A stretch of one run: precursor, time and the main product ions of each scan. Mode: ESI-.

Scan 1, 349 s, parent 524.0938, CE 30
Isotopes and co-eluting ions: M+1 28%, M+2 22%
61.9884(100%); 391.2331(44%); 392.2374(14%); 430.3898(7%)

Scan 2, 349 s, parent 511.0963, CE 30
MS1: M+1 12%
70.0108(89%); 109.6527(86%); 110.4797(96%); 125.6311(100%); 244.2770(97%); 257.5659(86%); 262.2336(85%)

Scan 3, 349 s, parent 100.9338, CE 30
73.0296(1%); 100.9338(100%)

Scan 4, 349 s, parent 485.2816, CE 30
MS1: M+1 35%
53.9213(4%); 96.9603(1%); 485.2822(100%)

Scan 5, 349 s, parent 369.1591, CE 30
50.2097(37%); 55.3399(35%); 68.1550(37%); 169.5150(42%); 323.3335(100%)

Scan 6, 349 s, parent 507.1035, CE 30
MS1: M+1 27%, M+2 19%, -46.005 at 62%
328.9995(5%); 347.0101(5%); 461.0984(100%); 462.0995(14%)

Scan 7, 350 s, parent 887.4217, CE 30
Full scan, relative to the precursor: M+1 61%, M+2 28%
485.2827(100%); 486.2864(10%)

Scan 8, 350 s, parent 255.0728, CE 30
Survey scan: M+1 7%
79.9111(97%); 177.9297(100%)

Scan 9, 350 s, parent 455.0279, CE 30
115.0858(7%); 391.2343(100%); 409.2458(96%); 409.3090(11%)

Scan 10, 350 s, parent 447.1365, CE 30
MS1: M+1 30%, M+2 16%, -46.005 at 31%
104.0624(13%); 163.0446(12%); 222.1799(13%); 269.0343(94%); 270.0348(100%); 271.0329(87%)

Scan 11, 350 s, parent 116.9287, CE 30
99.9260(2%); 116.9288(100%)

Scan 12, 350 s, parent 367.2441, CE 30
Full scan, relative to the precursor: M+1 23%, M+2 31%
65.5827(80%); 193.3564(92%); 268.6188(86%); 286.1846(89%); 295.9153(100%); 309.6546(83%)

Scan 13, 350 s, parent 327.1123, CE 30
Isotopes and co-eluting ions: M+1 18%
53.0784(76%); 67.7968(73%); 89.7036(87%); 143.2021(86%); 192.6152(100%); 283.2698(89%)

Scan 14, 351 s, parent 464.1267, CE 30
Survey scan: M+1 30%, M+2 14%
61.9884(100%)

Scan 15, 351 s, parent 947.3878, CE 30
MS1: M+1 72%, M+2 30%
485.2827(100%); 486.2875(11%)

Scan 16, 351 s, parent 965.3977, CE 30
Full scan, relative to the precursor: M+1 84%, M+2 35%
485.2827(100%); 486.2864(13%)

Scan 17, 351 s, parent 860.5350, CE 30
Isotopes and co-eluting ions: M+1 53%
168.0433(35%); 169.0463(5%); 279.9954(4%); 283.2639(9%); 307.2643(14%); 308.2692(8%); 309.2783(13%); 485.2831(100%); 486.2871(11%); 798.6582(6%); 799.6658(86%); 800.6693(47%); 801.6729(5%)

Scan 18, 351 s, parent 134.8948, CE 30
134.0475(1%); 134.8661(5%); 134.8949(100%); 134.9158(1%); 134.9222(1%); 134.9391(1%)

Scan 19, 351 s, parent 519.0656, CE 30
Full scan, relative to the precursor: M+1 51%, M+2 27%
61.0371(16%); 75.0980(21%); 116.9293(37%); 347.0121(22%); 348.0140(67%); 349.0104(100%); 350.0144(23%); 351.0116(19%); 463.0954(23%)

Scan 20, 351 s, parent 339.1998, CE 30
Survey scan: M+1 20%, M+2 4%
339.0923(1%); 339.2000(100%); 339.3113(1%)

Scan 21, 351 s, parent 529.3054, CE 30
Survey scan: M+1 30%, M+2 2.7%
96.9602(2%); 359.2668(1%); 383.3075(1%); 529.3062(100%)

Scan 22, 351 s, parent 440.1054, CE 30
57.3167(100%)

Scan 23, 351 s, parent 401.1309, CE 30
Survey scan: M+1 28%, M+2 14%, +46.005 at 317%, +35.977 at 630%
251.0241(5%); 269.0343(100%); 270.0352(5%)

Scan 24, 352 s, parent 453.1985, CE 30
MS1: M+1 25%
74.9870(6%); 79.9576(7%); 120.9602(100%); 215.1126(10%); 226.1501(5%); 243.1067(11%); 295.0691(6%); 453.2034(10%)

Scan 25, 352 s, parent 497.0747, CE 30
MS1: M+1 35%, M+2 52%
94.9813(4%); 269.2490(14%); 274.8813(7%); 347.0142(6%); 461.0988(100%); 462.0985(16%)

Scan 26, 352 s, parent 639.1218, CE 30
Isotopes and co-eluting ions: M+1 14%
116.9289(90%); 131.1311(44%); 352.9101(48%); 353.0368(80%); 359.1484(52%); 413.0610(100%); 433.0681(66%); 453.0736(67%); 469.2148(83%); 508.6127(53%); 516.5630(48%)

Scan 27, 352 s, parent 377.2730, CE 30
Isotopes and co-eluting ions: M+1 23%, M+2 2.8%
75.0862(70%); 89.0994(67%); 116.9289(100%); 278.1657(62%)

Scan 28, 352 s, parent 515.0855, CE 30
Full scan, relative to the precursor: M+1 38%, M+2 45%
347.0115(100%); 348.0104(8%); 461.0987(24%)

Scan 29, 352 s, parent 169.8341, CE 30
50.8976(6%); 89.0167(6%); 125.0252(28%); 132.8681(37%); 134.8656(100%); 169.8340(48%)

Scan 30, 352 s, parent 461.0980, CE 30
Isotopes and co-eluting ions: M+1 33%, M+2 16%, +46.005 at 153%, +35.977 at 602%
329.0013(28%); 347.0118(19%); 426.0899(6%); 443.0862(13%); 461.0987(100%)

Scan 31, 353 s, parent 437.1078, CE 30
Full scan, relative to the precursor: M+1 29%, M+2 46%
152.9959(4%); 269.0342(100%); 270.0358(6%); 401.1344(6%)

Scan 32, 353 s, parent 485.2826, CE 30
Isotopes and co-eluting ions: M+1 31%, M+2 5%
53.9211(4%); 95.8596(2%); 230.0214(2%); 257.0214(2%); 485.2832(100%)

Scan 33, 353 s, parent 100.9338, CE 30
73.0296(1%); 100.9338(100%)

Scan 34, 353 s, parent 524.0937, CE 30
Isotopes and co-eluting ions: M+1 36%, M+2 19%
61.9885(100%); 119.9335(5%); 391.2352(45%); 392.2385(14%)

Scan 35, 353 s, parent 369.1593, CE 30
100.1803(23%); 323.3326(100%)

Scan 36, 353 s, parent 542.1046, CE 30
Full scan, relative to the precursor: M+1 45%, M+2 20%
61.9885(100%); 71.3553(9%); 220.8562(10%)

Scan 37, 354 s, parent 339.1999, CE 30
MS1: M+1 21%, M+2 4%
55.0596(20%); 175.0056(20%); 283.2649(100%); 330.0376(21%)

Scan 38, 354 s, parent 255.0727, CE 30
57.9937(100%); 88.0587(86%); 96.1031(83%); 210.0264(92%)

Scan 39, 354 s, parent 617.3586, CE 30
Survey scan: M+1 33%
96.9606(2%); 550.7569(3%); 565.3765(2%); 617.3580(100%)

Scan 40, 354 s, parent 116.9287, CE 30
99.9259(2%); 116.9288(100%)

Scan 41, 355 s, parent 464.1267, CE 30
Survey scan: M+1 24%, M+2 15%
61.9884(100%)

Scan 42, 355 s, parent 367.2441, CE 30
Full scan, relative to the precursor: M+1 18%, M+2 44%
73.9351(89%); 98.0380(89%); 137.9338(100%); 264.0471(83%)

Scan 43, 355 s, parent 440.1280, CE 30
99.9263(29%); 254.8975(10%); 269.0328(20%); 270.0359(19%); 375.1635(98%); 376.1656(68%); 440.1277(100%)

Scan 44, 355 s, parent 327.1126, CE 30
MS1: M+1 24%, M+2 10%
107.1437(53%); 150.0126(52%); 201.0569(49%); 235.1284(44%); 281.2853(100%)

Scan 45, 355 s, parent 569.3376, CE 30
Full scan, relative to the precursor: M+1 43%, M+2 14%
203.1714(4%); 391.2351(100%); 392.2373(13%); 523.3329(5%)

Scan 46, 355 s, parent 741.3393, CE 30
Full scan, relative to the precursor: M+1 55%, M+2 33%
266.7762(5%); 279.2317(22%); 280.2383(10%); 281.2479(10%); 283.2665(7%); 321.3302(4%); 339.1998(100%); 340.2026(43%); 341.1974(26%)

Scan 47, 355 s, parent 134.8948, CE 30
134.0474(1%); 134.8660(5%); 134.8949(100%); 134.9220(1%); 134.9395(1%)

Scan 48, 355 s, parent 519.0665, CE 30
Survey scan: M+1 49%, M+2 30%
55.5755(20%); 56.8363(21%); 63.5800(19%); 116.9286(27%); 142.5003(23%); 348.0145(23%); 349.0077(100%)

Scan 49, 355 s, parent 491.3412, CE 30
433.2644(100%); 434.2626(16%)

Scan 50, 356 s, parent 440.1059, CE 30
128.9728(13%); 156.8288(15%); 189.9264(14%); 269.0343(35%); 269.8547(16%); 270.0347(27%); 375.1643(100%); 376.1671(66%)

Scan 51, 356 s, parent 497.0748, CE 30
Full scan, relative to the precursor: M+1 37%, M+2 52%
94.9813(7%); 461.0986(100%); 462.0999(15%)

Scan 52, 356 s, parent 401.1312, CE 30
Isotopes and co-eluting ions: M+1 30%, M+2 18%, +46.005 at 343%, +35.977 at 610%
251.0247(6%); 269.0342(100%); 270.0352(7%)

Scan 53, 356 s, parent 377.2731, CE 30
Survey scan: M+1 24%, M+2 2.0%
85.9643(100%); 87.0096(91%); 89.5351(98%); 89.8370(85%); 128.3162(93%); 176.6820(90%)

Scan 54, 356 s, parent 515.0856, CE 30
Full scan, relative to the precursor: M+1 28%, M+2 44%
346.9574(4%); 347.0117(100%); 348.0144(8%); 461.0978(25%); 469.2141(5%)

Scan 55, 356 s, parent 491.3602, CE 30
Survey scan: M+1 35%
433.2639(100%); 433.3378(6%); 434.2628(14%)

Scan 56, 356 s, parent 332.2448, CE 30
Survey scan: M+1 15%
62.3575(81%); 62.4564(91%); 72.3706(93%); 94.8324(83%); 108.3697(92%); 123.5719(93%); 161.4888(100%)

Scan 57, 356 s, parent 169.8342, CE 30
105.9199(5%); 125.0246(26%); 132.8682(30%); 134.8656(100%); 169.8343(38%)

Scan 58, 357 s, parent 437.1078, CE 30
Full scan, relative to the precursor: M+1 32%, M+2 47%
100.9342(6%); 116.9290(7%); 152.9958(6%); 180.8904(11%); 269.0341(100%); 270.0359(7%); 401.1324(6%)

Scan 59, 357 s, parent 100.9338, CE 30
73.0296(1%); 100.9338(100%)

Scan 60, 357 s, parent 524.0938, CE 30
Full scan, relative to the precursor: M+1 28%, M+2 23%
61.9884(100%); 75.0174(5%); 333.0283(6%); 391.2348(63%); 392.2377(16%)

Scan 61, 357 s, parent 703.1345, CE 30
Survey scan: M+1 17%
77.0578(41%); 256.2371(41%); 281.2492(70%); 399.2493(33%); 457.0659(81%); 477.0698(88%); 497.0817(100%); 618.1870(39%)

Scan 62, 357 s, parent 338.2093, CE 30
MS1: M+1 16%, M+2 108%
55.9172(1%); 96.9603(10%); 261.0144(1%); 338.2092(100%)

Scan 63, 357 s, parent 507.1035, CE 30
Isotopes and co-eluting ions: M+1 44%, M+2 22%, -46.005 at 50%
347.0136(5%); 461.0984(100%); 462.0995(11%)

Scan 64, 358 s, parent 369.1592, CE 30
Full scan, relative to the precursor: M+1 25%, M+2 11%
128.9395(4%); 168.9898(34%); 194.8729(4%); 198.8676(5%); 230.9828(5%); 282.8761(4%); 323.1518(7%); 323.3323(100%); 351.3329(5%)

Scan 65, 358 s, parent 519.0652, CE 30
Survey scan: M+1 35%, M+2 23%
116.9287(65%); 229.8396(40%); 319.3026(40%); 347.0124(53%); 348.0119(93%); 349.0111(100%)

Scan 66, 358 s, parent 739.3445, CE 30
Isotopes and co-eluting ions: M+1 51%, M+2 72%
279.2333(10%); 337.2061(100%); 338.2124(7%); 528.1255(6%); 629.8719(5%)

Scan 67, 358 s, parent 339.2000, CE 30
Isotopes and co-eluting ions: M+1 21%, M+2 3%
96.9602(1%); 339.2003(100%)

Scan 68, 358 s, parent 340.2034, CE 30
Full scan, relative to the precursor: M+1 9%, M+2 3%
112.9826(1%); 159.8117(1%); 184.0187(2%); 212.8157(1%); 338.6912(1%); 340.2037(100%)

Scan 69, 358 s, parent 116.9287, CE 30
99.9259(2%); 116.9288(100%)

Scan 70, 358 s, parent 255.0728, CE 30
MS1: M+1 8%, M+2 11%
62.0751(91%); 69.9136(91%); 83.9836(91%); 92.0985(98%); 96.8674(92%); 108.0131(84%); 112.0336(96%); 131.9712(87%); 143.9356(83%); 147.1905(97%); 164.9759(82%); 194.2201(85%); 194.8343(100%); 217.0630(90%)

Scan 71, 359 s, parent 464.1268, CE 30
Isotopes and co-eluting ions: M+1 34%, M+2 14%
61.9885(100%)

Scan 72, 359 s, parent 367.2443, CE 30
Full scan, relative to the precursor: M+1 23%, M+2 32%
90.9034(98%); 121.0322(100%); 149.0619(99%); 289.0568(98%)

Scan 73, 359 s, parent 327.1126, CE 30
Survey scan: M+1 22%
50.0712(100%); 72.3752(97%); 122.7074(94%); 128.5907(97%); 146.0814(97%); 313.5975(88%)

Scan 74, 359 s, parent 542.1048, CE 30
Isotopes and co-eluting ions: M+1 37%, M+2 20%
61.9885(100%); 262.2686(9%); 282.7275(10%); 428.9360(9%)

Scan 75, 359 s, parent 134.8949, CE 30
134.0477(1%); 134.8661(5%); 134.8949(100%); 134.9156(1%); 134.9221(1%); 134.9394(1%)

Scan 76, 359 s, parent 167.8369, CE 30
53.0557(6%); 54.0650(5%); 132.8681(100%); 137.0507(6%); 167.8366(31%)

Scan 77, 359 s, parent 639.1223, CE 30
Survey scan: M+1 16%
85.9181(35%); 116.9289(100%); 469.2143(55%); 470.2146(44%); 471.2141(43%); 506.3305(41%)

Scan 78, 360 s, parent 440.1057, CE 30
95.9923(38%); 187.9827(41%); 197.8691(40%); 245.2940(45%); 269.0342(100%); 270.0350(84%); 271.0327(77%); 376.1735(45%)

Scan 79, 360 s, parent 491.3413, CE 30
214.1548(6%); 262.1573(8%); 326.1885(6%); 344.1980(7%); 433.2634(100%); 434.2661(10%)

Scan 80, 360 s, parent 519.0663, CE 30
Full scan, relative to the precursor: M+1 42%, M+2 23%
99.5033(44%); 116.9286(87%); 185.6325(43%); 189.4559(44%); 316.6137(44%); 331.4156(44%); 348.0139(64%); 349.0098(100%)

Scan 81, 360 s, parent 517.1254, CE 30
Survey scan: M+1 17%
57.9267(6%); 149.1205(6%); 347.0120(100%); 348.0116(26%); 349.0113(34%); 461.0997(18%); 462.0952(6%); 463.0967(12%)

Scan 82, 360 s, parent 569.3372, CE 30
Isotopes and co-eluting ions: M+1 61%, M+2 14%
61.9885(4%); 391.2348(100%); 392.2395(11%)

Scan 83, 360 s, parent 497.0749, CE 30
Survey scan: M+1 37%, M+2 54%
274.8809(5%); 347.0126(5%); 461.0987(100%); 462.0997(12%)

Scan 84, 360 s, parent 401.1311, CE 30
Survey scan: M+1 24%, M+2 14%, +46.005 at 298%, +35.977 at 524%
251.0236(5%); 269.0342(100%); 270.0349(6%)

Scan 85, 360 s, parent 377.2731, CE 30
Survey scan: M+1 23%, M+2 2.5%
109.8513(90%); 166.1773(89%); 265.2983(100%)

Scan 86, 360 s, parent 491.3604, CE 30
433.2639(100%); 434.2672(13%)

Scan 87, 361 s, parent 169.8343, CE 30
125.0252(19%); 132.8683(32%); 134.8655(100%); 169.8345(41%)

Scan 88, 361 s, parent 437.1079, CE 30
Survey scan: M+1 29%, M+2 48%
269.0343(100%); 270.0350(8%); 401.1331(6%)

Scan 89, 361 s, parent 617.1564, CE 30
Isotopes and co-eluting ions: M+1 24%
67.8675(88%); 73.9611(74%); 81.2257(76%); 104.1765(77%); 113.4722(81%); 134.6755(90%); 159.6800(88%); 191.5294(79%); 216.9219(74%); 581.8820(100%)

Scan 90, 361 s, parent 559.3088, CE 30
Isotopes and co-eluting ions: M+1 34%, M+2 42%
61.8534(93%); 79.7543(89%); 121.7883(95%); 158.0310(100%); 207.5377(86%)

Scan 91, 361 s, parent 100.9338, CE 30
73.0296(1%); 100.9338(100%)

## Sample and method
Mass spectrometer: Thermo Orbitrap Exploris 120
Preparation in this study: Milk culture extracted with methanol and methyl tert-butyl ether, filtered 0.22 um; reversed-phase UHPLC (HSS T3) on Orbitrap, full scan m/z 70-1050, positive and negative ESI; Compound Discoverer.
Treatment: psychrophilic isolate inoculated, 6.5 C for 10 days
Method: negative ion mode
Material: sterilized milk culture
Group: psychrophile
Strain: isolate D73
Dataset: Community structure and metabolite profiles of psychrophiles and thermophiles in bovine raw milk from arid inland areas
